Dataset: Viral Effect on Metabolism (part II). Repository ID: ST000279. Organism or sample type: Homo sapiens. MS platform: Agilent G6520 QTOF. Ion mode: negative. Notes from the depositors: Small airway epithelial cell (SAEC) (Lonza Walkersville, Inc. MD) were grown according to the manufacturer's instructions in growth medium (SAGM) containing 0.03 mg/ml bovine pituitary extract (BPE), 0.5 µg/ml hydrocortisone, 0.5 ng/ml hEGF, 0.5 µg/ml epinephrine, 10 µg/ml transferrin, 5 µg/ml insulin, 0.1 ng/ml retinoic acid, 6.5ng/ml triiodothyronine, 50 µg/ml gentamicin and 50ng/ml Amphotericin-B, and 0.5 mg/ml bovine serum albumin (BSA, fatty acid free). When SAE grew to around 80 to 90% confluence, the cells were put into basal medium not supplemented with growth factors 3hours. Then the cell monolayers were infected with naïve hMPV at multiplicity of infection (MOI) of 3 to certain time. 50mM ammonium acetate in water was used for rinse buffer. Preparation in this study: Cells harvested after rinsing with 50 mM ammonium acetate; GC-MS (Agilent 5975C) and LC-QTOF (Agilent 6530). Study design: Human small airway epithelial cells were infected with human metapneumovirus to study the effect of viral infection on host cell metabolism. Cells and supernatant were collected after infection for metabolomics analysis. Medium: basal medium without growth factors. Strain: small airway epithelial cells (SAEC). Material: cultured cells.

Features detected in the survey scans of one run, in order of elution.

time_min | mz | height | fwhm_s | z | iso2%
25.07 | 112.986 | 9.7e2 | 34 | - | -
25.07 | 866.009 | 9.3e2 | 5 | - | -
25.09 | 337.235 | 2.6e3 | 8 | 1 | -
25.09 | 241.218 | 1.8e3 | 9 | - | -
25.09 | 202.054 | 9.7e2 | 79 | - | -
25.09 | 448.268 | 9.6e2 | 70 | - | -
25.11 | 412.823 | 1.9e3 | 179 | - | -
25.12 | 1062.018 | 1.5e3 | 41 | - | -
25.12 | 196.993 | 1.3e3 | 38 | - | -
25.16 | 254.907 | 1.4e3 | 29 | - | -
25.16 | 176.980 | 1.1e3 | 23 | - | -
25.19 | 253.068 | 1.5e3 | 49 | - | -
25.22 | 591.339 | 9.6e2 | 11 | - | -
25.24 | 347.011 | 1.4e3 | 16 | - | -
25.26 | 605.998 | 1.2e3 | 109 | - | -
25.26 | 608.384 | 9.2e2 | 13 | - | -
25.27 | 196.910 | 1.4e3 | 9 | - | -
25.27 | 423.279 | 1.1e3 | 11 | - | -
25.29 | 435.288 | 1.3e3 | 15 | - | -
25.29 | 311.901 | 1.2e3 | 118 | - | -
25.29 | 304.169 | 1.1e3 | 16 | - | -
25.29 | 552.815 | 1.0e3 | 60 | - | -
25.31 | 325.025 | 1.0e3 | 12 | - | -
25.32 | 414.873 | 2.4e3 | 76 | - | -
25.32 | 270.881 | 1.7e3 | 63 | - | -
25.34 | 216.919 | 1.0e3 | 78 | - | -
25.37 | 263.039 | 1.4e3 | 37 | - | -
25.41 | 354.855 | 1.2e3 | 86 | - | -
25.41 | 582.364 | 9.4e2 | 19 | - | -
25.42 | 476.839 | 1.8e3 | 225 | - | -
25.44 | 121.130 | 1.3e3 | 33 | - | -
25.44 | 132.997 | 9.7e2 | 34 | - | -
25.47 | 288.911 | 2.0e3 | 105 | - | -
25.47 | 98.952 | 1.7e3 | 333 | - | -
25.47 | 473.280 | 1.2e3 | 16 | - | -
25.47 | 391.251 | 9.7e2 | 13 | - | -
25.47 | 271.081 | 9.2e2 | 6 | - | -
25.49 | 167.024 | 1.0e3 | 21 | - | -
25.51 | 473.844 | 1.5e3 | 194 | - | -
25.51 | 205.054 | 1.1e3 | 50 | - | -
25.52 | 241.216 | 1.1e3 | 19 | - | -
25.52 | 365.256 | 9.7e2 | 9 | - | -
25.54 | 192.070 | 1.2e3 | 43 | - | -
25.56 | 116.072 | 9.2e2 | 43 | - | -
25.56 | 605.992 | 9.1e2 | 8 | - | -
25.57 | 196.994 | 1.5e3 | 48 | - | -
25.59 | 325.021 | 1.0e3 | 14 | - | -
25.62 | 352.857 | 2.8e3 | 234 | - | -
25.62 | 116.999 | 1.2e3 | 20 | - | -
25.62 | 591.335 | 1.1e3 | 160 | - | -
25.62 | 366.885 | 9.4e2 | 19 | - | -
25.64 | 461.295 | 1.0e3 | 7 | - | -
25.64 | 391.244 | 9.9e2 | 14 | - | -
25.66 | 312.900 | 1.3e3 | 139 | - | -
25.66 | 195.938 | 9.6e2 | 24 | - | -
25.66 | 271.079 | 9.1e2 | 9 | - | -
25.69 | 475.302 | 9.7e2 | 45 | - | -
25.69 | 390.964 | 9.1e2 | 12 | - | -
25.71 | 314.882 | 9.2e2 | 11 | - | -
25.72 | 312.986 | 1.9e3 | 47 | - | -
25.72 | 473.274 | 1.2e3 | 8 | - | -
25.72 | 307.014 | 9.3e2 | 7 | - | -
25.74 | 294.890 | 2.2e3 | 153 | - | -
25.74 | 254.905 | 1.7e3 | 66 | - | -
25.74 | 270.931 | 1.0e3 | 42 | - | -
25.74 | 552.818 | 9.4e2 | 64 | 1 | -
25.76 | 448.265 | 1.0e3 | 56 | - | -
25.76 | 450.314 | 1.0e3 | 34 | - | -
25.76 | 176.977 | 9.2e2 | 17 | - | -
25.77 | 271.082 | 1.1e3 | 6 | - | -
25.79 | 984.004 | 1.1e3 | 14 | - | -
25.79 | 254.954 | 1.1e3 | 11 | - | -
25.82 | 198.956 | 1.4e3 | 52 | - | -
25.82 | 132.996 | 1.3e3 | 39 | - | -
25.84 | 274.881 | 2.9e3 | 215 | - | -
25.86 | 395.867 | 2.4e3 | 163 | - | -
25.86 | 195.031 | 1.4e3 | 10 | - | -
25.89 | 534.807 | 2.0e3 | 210 | 1 | -
25.89 | 271.079 | 9.9e2 | 11 | - | -
25.91 | 155.061 | 1.2e3 | 224 | - | -
25.94 | 609.351 | 1.2e3 | 61 | - | -
25.96 | 275.106 | 1.2e3 | 140 | - | -
25.97 | 255.023 | 1.3e3 | 70 | - | -
25.97 | 198.953 | 1.3e3 | 8 | - | -
25.97 | 297.029 | 9.4e2 | 11 | - | -
26.01 | 253.068 | 1.6e3 | 30 | - | -
26.01 | 248.971 | 1.5e3 | 188 | - | -
26.02 | 275.107 | 1.2e3 | 26 | - | -
26.04 | 195.034 | 1.1e3 | 53 | - | -
26.04 | 205.054 | 9.9e2 | 24 | - | -
26.06 | 114.926 | 1.4e3 | 63 | - | -
26.06 | 430.834 | 1.3e3 | 134 | - | -
26.07 | 473.278 | 1.2e3 | 31 | - | -
26.07 | 167.023 | 9.2e2 | 18 | - | -
26.09 | 121.130 | 1.3e3 | 48 | - | -
26.09 | 276.930 | 1.0e3 | 23 | - | -
26.12 | 270.881 | 1.8e3 | 52 | - | -
26.14 | 473.283 | 9.9e2 | 5 | - | -
26.16 | 176.976 | 1.2e3 | 22 | - | -
26.16 | 599.375 | 9.4e2 | 69 | - | -
